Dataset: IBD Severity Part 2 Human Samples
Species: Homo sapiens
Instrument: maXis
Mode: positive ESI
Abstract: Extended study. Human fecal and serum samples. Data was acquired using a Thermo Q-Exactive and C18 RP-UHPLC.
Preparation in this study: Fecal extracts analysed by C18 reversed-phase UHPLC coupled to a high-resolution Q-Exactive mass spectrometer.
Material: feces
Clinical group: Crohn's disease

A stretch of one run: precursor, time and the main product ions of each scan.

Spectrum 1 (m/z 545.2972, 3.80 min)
410.061 32
450.021 34
542.277 100
542.776 59
543.189 29
543.274 57

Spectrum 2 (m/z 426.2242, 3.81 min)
90.978 27
116.073 29
121.063 25
163.027 25
181.021 29
214.922 34
288.925 24
423.204 100
423.705 76

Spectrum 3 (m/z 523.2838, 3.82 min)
89.061 17
133.085 24
375.977 17
407.679 17
457.933 16
520.266 100
520.766 78
521.263 36

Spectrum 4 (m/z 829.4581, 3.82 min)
553.247 82
622.049 74
644.006 97
712.367 100

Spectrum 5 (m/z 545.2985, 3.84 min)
89.061 19
111.043 14
133.086 35
155.072 14
177.110 27
180.110 10
199.098 17
346.949 10
457.213 15
460.486 14
478.998 11
481.509 10
519.350 13
535.755 34
536.266 11
542.278 100
542.782 92
543.275 56

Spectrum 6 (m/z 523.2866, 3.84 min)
89.060 58
133.085 89
157.070 24
195.119 48
244.126 25
392.470 19
520.262 100
520.765 49

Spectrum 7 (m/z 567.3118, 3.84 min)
89.062 26
133.086 27
187.115 40
456.746 26
466.870 23
564.286 100
564.786 38
565.302 21

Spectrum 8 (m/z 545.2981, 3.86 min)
89.060 11
129.056 10
132.105 10
133.085 10
263.142 12
449.879 10
451.041 13
521.258 10
542.276 82
542.784 100
543.280 54

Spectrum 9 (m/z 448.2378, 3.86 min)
282.037 32
338.902 29
345.829 35
391.194 53
434.810 41
445.216 100
445.726 89
446.214 50

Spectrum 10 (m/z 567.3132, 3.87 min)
89.060 33
133.083 35
177.110 25
212.059 24
243.124 16
265.139 14
287.149 16
311.169 18
339.167 64
341.213 21
437.231 17
452.253 26
564.293 100
564.797 74
565.299 38

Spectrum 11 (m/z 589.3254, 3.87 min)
133.086 43
158.965 32
552.624 32
574.224 26
578.793 31
586.302 100
586.805 87
587.310 74
587.805 35

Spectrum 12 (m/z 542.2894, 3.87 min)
89.060 100
111.043 52
133.086 52
137.061 70
175.094 46
199.095 56
283.173 44
367.838 41
437.241 47
448.229 38
477.435 38
540.742 46

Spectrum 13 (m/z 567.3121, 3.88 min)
89.061 5
90.063 6
141.056 4
305.154 5
328.207 5
339.168 13
375.192 6
393.210 5
442.108 5
459.496 5
479.131 4
543.287 5
564.290 100
564.791 66
565.156 4
565.293 23
565.657 5
565.792 12

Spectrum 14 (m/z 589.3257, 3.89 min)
87.045 20
131.070 18
133.086 29
177.110 16
239.152 18
459.947 16
519.176 14
529.137 14
565.301 14
586.303 100
586.805 17
587.313 22

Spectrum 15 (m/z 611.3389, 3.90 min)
133.089 26
303.051 22
608.310 100
608.817 76
609.315 30
609.810 23

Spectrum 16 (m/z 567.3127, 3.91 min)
87.042 15
89.058 17
131.071 11
133.085 64
155.069 15
175.094 12
177.113 19
199.095 19
217.101 13
271.061 47
272.064 10
283.173 11
301.157 11
331.181 12
564.293 100
564.791 69
565.282 13
565.786 11

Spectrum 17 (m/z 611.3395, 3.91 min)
133.087 26
155.067 15
303.086 45
304.085 26
393.210 14
463.137 13
465.119 17
521.095 14
592.386 17
593.399 20
608.321 100
608.814 46
609.308 37
609.829 18

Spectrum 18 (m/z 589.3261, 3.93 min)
89.058 11
133.086 32
153.082 4
173.077 6
198.058 5
221.143 7
261.127 7
305.161 4
331.175 7
393.210 6
437.226 5
525.290 4
586.302 100
586.806 53
587.201 5
587.308 25
587.718 5
587.807 12

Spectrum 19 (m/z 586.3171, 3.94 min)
89.060 25
111.041 27
133.088 100
137.063 25
157.088 29
177.114 50
195.125 23
219.130 21
261.125 21
331.169 22
371.172 24
382.865 22
393.205 30
558.035 35

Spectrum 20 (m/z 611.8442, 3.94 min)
89.061 13
133.085 7
153.022 4
175.094 6
177.055 4
219.028 5
281.069 5
303.086 100
304.091 17
345.089 4
369.095 6
371.231 4
413.121 9
465.136 11
608.313 24
608.819 20
609.321 20
609.823 10

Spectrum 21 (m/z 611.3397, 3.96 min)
87.044 5
89.060 13
133.086 16
177.114 9
281.065 4
303.086 21
304.091 7
375.197 4
481.262 6
608.315 100
608.818 61
609.318 39
609.831 7

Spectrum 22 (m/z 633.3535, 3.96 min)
89.059 50
133.085 100
177.114 48
195.128 26
239.150 25
283.178 20
288.148 19
327.201 27
434.860 16
630.333 63
630.829 62
631.333 17

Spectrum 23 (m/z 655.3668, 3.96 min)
89.060 19
226.954 14
261.131 17
393.213 15
551.736 20
597.022 19
609.278 21
619.304 26
622.031 14
652.343 95
652.843 100
653.342 39
653.859 15

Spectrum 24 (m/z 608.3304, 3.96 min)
71.048 21
89.061 85
133.085 100
163.076 25
177.111 45
261.130 26
303.087 74
305.156 47
349.174 25
464.144 22
481.255 29
556.820 26
570.323 27
600.335 58

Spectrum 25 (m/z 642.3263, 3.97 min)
89.061 23
133.086 20
229.149 14
261.131 11
305.160 12
327.201 11
349.179 10
481.253 10
525.283 14
535.753 11
574.305 13
611.327 100
611.826 52
612.318 33
619.310 65
619.809 55
620.302 12
622.308 15

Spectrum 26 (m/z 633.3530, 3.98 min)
89.060 10
113.061 6
133.085 24
155.071 7
173.081 5
177.112 20
195.123 5
217.109 5
283.169 7
287.149 4
375.204 4
393.209 5
419.225 7
608.322 5
630.330 100
630.833 60
631.335 25
631.828 9

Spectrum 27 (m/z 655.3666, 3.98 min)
87.043 16
89.060 40
133.088 69
177.114 44
221.139 17
305.159 17
428.222 14
437.237 14
592.821 15
611.338 17
622.034 37
652.338 100
652.836 75
653.346 41

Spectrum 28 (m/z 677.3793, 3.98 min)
163.040 28
271.145 26
394.106 24
575.550 23
648.192 24
659.290 27
674.285 26
674.364 100
674.851 80

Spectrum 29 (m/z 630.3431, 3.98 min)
89.060 50
133.086 88
177.110 100
195.121 31
217.103 34
261.132 34
305.159 75
314.987 26
472.189 28
490.815 23
534.510 26
622.336 45

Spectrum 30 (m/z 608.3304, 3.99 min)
89.061 30
109.063 13
111.044 12
131.071 21
133.086 100
137.060 19
155.071 19
177.109 43
221.137 13
239.148 14
265.165 13
287.149 17
327.204 18
331.176 15
375.201 13
419.226 12
422.835 15
472.907 13

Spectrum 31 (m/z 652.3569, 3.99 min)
89.060 32
131.068 28
133.085 100
135.044 19
216.965 19
494.158 18
561.192 20
592.387 29
631.348 22

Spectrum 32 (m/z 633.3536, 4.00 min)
89.060 22
133.085 76
155.070 9
175.094 8
177.114 15
199.096 11
239.153 7
243.124 21
283.180 8
305.154 11
327.199 7
375.205 10
415.183 7
476.085 7
630.331 100
630.831 60
631.334 30
631.833 15

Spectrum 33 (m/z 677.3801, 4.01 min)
133.087 30
151.093 16
155.070 15
191.075 12
283.181 16
287.146 17
349.186 13
449.124 15
463.251 14
547.908 14
616.119 15
627.764 16
659.310 13
674.349 100
674.863 49
675.349 37
675.850 20

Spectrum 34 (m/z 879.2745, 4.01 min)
163.056 81
525.108 75
643.999 80
647.989 100

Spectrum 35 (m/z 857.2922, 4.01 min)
85.028 19
127.039 10
135.043 23
145.051 65
163.060 100
173.061 12
185.060 8
203.071 35
204.075 9
215.073 10
233.080 36
234.084 8
289.091 10
323.093 13
325.112 49
326.116 10
335.091 12
353.099 32

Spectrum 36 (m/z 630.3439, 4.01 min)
89.059 76
95.048 26
97.068 20
111.044 19
133.085 100
155.074 23
175.097 18
177.112 31
207.108 14
217.110 15
221.139 27
243.134 21
274.082 13
283.173 19
287.149 16
331.172 30
448.112 16
505.480 14

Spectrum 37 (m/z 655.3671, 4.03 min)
89.061 16
133.086 39
151.095 6
175.096 8
177.111 25
239.145 6
265.164 6
305.159 6
371.231 10
437.246 9
481.264 7
528.821 5
644.866 7
652.344 100
652.848 67
653.345 30
653.418 9
653.844 9

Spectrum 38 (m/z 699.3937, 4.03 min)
133.085 27
177.113 26
217.102 12
265.158 11
481.265 12
501.158 12
527.175 13
537.088 11
622.034 14
644.015 58
688.384 20
696.365 100
696.875 75
697.382 13
697.454 12
697.868 19

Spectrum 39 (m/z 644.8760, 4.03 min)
87.046 17
89.060 95
133.085 100
134.090 20
137.060 32
139.077 19
177.112 51
181.085 19
217.105 41
261.135 18
287.149 38
349.179 43
350.192 21
393.211 40
415.193 25
437.230 31
481.258 27
525.291 30

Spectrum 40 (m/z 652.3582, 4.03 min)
89.060 58
133.086 100
177.114 68
221.137 24
243.124 22
283.181 19
305.155 37
327.195 20
331.178 22
349.182 26
371.233 18
437.240 18
559.312 23
604.035 19
634.354 20

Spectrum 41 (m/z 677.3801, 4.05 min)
87.043 6
89.060 21
90.063 8
131.071 8
133.086 24
155.069 9
177.115 13
217.108 8
327.198 8
415.252 8
437.241 8
481.263 12
569.828 6
596.565 7
674.355 100
674.859 87
675.354 40
675.850 11

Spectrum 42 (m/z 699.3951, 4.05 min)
89.059 48
133.084 56
175.102 18
177.111 36
195.124 25
226.952 16
283.177 34
287.146 16
374.181 17
481.266 16
622.026 31
644.012 96
696.373 100
696.874 56
697.366 20
697.876 28

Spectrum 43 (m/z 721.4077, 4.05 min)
89.061 34
133.086 38
177.113 31
340.367 24
419.228 25
622.016 32
690.242 25
718.379 100
718.883 85
719.379 71

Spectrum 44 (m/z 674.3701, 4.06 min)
89.060 100
131.068 18
133.087 89
137.059 22
177.113 47
217.108 24
243.123 34
287.153 21
305.152 18
386.356 20
391.249 24
437.235 25
541.976 19
565.865 19
666.887 29
667.383 20
672.356 31

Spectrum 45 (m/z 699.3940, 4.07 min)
89.060 27
133.083 23
177.114 14
201.113 7
221.136 8
261.130 8
287.150 22
349.182 7
350.185 7
393.203 10
481.262 8
507.277 8
622.027 8
644.013 31
696.371 100
696.870 81
697.370 58
697.875 18

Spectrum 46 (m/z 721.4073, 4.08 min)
89.059 18
133.087 100
177.110 39
221.140 19
622.029 21
674.811 15
718.386 44
718.881 36
719.393 35
719.891 34

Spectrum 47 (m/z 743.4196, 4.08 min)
133.086 32
622.024 40
677.360 30
688.420 30
732.412 32
740.395 100
741.406 40

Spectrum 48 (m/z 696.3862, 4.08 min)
89.057 26
133.085 100
239.151 27
283.178 32
327.198 33
349.187 37
350.205 23
375.202 41
419.223 23
437.232 23
459.281 22
481.257 31
558.872 25
600.128 22
648.961 23
673.884 22
688.917 27

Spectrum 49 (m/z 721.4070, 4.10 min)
89.060 31
133.087 58
177.113 16
221.142 8
481.259 8
567.021 6
569.323 7
622.048 9
675.360 6
708.708 6
710.400 7
718.378 100
718.714 7
718.886 79
719.391 43
719.904 9

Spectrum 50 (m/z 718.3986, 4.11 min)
89.059 63
133.085 100
177.111 84
180.086 45
195.124 49
210.123 71
243.125 65
305.161 61
622.021 51
624.878 48
646.862 48
662.654 47
699.871 58
710.405 81
715.316 48

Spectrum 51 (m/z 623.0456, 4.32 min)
289.943 5
291.939 6
331.956 10
351.960 5
353.956 4
373.965 4
393.971 18
413.978 13
415.974 7
416.970 4
455.986 12
457.984 6
475.995 18
477.990 38
540.006 100
541.008 9
558.016 27
559.017 5

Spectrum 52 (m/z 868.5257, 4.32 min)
545.085 100

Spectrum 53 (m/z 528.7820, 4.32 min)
114.093 100
163.059 62
405.970 68
416.068 66
483.093 59
527.175 79

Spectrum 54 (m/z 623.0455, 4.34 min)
289.945 6
331.955 11
351.961 6
353.956 5
393.970 16
395.970 5
413.972 9
415.975 16
455.986 16
457.979 5
475.995 24
477.989 31
540.005 100
541.008 10
558.017 36

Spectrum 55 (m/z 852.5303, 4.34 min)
90.979 68
131.071 56
850.496 100

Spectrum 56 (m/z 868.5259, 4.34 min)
440.172 89
622.066 100
686.192 87

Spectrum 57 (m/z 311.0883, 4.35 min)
65.039 2
67.028 3
80.049 4
89.071 3
92.049 37
108.044 49
127.051 5
141.052 7
154.061 13
155.068 9
156.011 25
156.077 100
157.051 3
157.079 5
173.058 13
218.023 6
230.081 4
245.105 8

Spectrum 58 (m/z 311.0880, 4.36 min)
65.039 6
80.050 4
92.050 44
108.044 69
109.047 7
110.060 4
124.050 4
127.049 5
141.053 10
154.061 20
155.068 7
156.011 24
156.077 100
157.078 6
173.059 15
218.023 5
230.080 5
245.103 8

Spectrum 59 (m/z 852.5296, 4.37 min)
355.046 100
518.959 57
644.006 57

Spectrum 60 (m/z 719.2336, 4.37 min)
367.094 22
369.086 23
484.999 19
487.143 82
488.141 34
717.096 26
717.199 100

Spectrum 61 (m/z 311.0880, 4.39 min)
65.039 5
80.050 4
92.050 30
108.044 65
125.056 3
127.050 3
141.054 8
154.061 15
155.068 5
156.011 29
156.077 100
157.047 3
157.080 5
173.057 10
174.064 2
218.025 3
230.078 7
245.106 6

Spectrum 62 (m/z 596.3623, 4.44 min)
343.165 6
344.170 22
345.179 46
346.183 10
468.246 5
469.248 3
470.266 100
471.265 24
472.273 5
593.330 9

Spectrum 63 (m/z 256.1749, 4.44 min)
152.061 51
153.066 8
158.930 10
165.069 31
166.078 22
167.085 100
168.087 14
176.936 5

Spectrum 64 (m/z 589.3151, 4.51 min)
307.101 5
343.168 100
344.173 18
464.216 18
467.257 5
587.287 10
589.318 24

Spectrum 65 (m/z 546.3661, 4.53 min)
110.071 48
156.078 100
233.080 6
243.173 6
302.836 5
337.254 22
414.204 5
438.179 6
474.308 13
492.323 31
493.325 14
510.332 39
511.335 18
528.340 21
529.349 18

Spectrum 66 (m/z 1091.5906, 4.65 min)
163.059 9
203.181 9
295.101 13
325.109 8
339.095 17
405.354 29
423.363 100
424.361 30
441.372 30
442.376 6
555.406 14
573.418 6
574.419 10
581.387 22
599.395 34
600.398 12
749.462 7
767.459 6

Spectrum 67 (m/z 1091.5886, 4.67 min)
163.060 15
303.084 6
351.002 6
406.347 6
423.362 100
424.316 5
424.367 21
441.371 13
442.364 5
581.386 9
582.382 9
599.395 28
600.396 12

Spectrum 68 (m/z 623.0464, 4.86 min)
289.944 5
290.928 4
291.941 4
331.955 11
333.953 6
351.957 6
353.957 4
393.971 22
413.979 10
415.970 13
455.986 13
457.979 5
475.993 18
477.988 33
540.006 100
541.012 10
558.018 26

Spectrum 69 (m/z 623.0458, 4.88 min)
89.060 7
133.086 6
331.951 6
351.959 5
353.957 4
393.969 13
413.975 14
415.974 10
455.986 12
457.983 4
475.993 16
477.992 30
478.986 4
540.006 100
541.011 14
558.016 29

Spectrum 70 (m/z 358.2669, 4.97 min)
67.054 8
79.056 8
81.070 49
83.084 5
84.085 6
84.960 8
85.027 15
85.067 6
93.069 10
95.085 100
96.089 18
137.132 57
140.916 7
155.143 11
215.053 6
294.169 5
356.075 19

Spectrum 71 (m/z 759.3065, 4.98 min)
297.124 9
583.255 100
584.256 35
585.260 10

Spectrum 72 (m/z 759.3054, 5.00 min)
297.123 16
298.125 3
583.256 100
584.257 28
585.259 7

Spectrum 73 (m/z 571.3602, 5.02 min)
145.099 2
199.153 3
213.163 5
221.150 2
227.142 2
231.173 2
237.158 2
245.157 3
254.204 3
273.177 4
319.249 2
337.252 10
338.256 5
355.263 100
356.263 25
357.277 4
373.276 14
374.279 6

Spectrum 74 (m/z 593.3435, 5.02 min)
460.015 100
